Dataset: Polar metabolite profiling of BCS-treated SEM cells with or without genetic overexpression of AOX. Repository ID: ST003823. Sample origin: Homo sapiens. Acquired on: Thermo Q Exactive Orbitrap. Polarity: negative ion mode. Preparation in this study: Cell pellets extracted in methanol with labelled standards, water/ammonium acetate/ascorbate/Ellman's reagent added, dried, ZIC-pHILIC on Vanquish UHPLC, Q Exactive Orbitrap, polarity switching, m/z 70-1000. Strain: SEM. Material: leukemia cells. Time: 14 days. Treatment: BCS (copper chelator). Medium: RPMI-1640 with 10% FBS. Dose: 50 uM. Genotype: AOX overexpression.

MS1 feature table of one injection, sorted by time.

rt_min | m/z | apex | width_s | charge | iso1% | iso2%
6.76 | 276.987 | 3.5e5 | 3 | - | - | -
6.76 | 426.937 | 3.2e5 | 3 | 1 | 18 | -
6.76 | 586.992 | 3.1e5 | 3 | 1 | 27 | -
6.76 | 229.986 | 3.0e5 | 3 | - | - | -
6.76 | 398.959 | 2.7e5 | 4 | - | - | -
6.76 | 584.977 | 2.1e5 | 3 | - | - | -
6.76 | 273.999 | 1.8e5 | 3 | - | - | -
6.76 | 303.976 | 1.3e5 | 6 | - | - | -
6.76 | 625.952 | 1.2e5 | 3 | - | - | -
6.76 | 426.071 | 6.6e4 | 6 | - | - | -
6.77 | 255.019 | 7.2e4 | 26 | - | - | -
6.77 | 122.033 | 6.8e4 | 40 | - | - | -
6.79 | 130.051 | 5.2e4 | 26 | - | - | -
6.81 | 335.050 | 5.5e4 | 10 | - | - | -
6.82 | 354.960 | 6.8e4 | 11 | - | - | -
6.82 | 131.024 | 5.3e4 | 29 | - | - | -
6.84 | 390.982 | 8.2e4 | 9 | - | - | -
6.84 | 134.046 | 5.6e4 | 20 | - | - | -
6.84 | 211.134 | 4.8e4 | 26 | - | - | -
6.87 | 121.029 | 9.3e5 | 79 | - | - | -
6.87 | 207.023 | 8.0e4 | 44 | - | - | -
6.92 | 270.101 | 1.6e5 | 53 | - | - | -
6.92 | 364.052 | 1.1e5 | 14 | 1 | 22 | -
6.92 | 197.996 | 6.8e4 | 11 | - | - | -
6.92 | 181.012 | 5.5e4 | 15 | - | - | -
6.92 | 178.044 | 5.0e4 | 24 | - | - | -
6.94 | 228.993 | 1.0e5 | 21 | - | - | -
6.94 | 143.108 | 8.5e5 | 6 | - | - | -
6.94 | 365.036 | 5.3e5 | 26 | - | - | -
6.94 | 356.999 | 2.7e5 | 38 | - | - | -
6.94 | 197.978 | 7.8e4 | 20 | - | - | -
6.94 | 348.029 | 7.4e4 | 16 | 1 | 16 | -
6.94 | 549.025 | 5.3e4 | 42 | - | - | -
6.94 | 183.012 | 5.0e4 | 15 | - | - | -
6.97 | 138.986 | 9.7e5 | 6 | - | - | -
6.97 | 426.937 | 7.2e5 | 3 | - | - | -
6.97 | 112.988 | 6.0e5 | 8 | - | - | -
6.97 | 229.986 | 5.4e5 | 3 | - | - | -
6.97 | 260.992 | 5.1e5 | 3 | - | - | -
6.97 | 201.025 | 4.0e5 | 24 | - | - | -
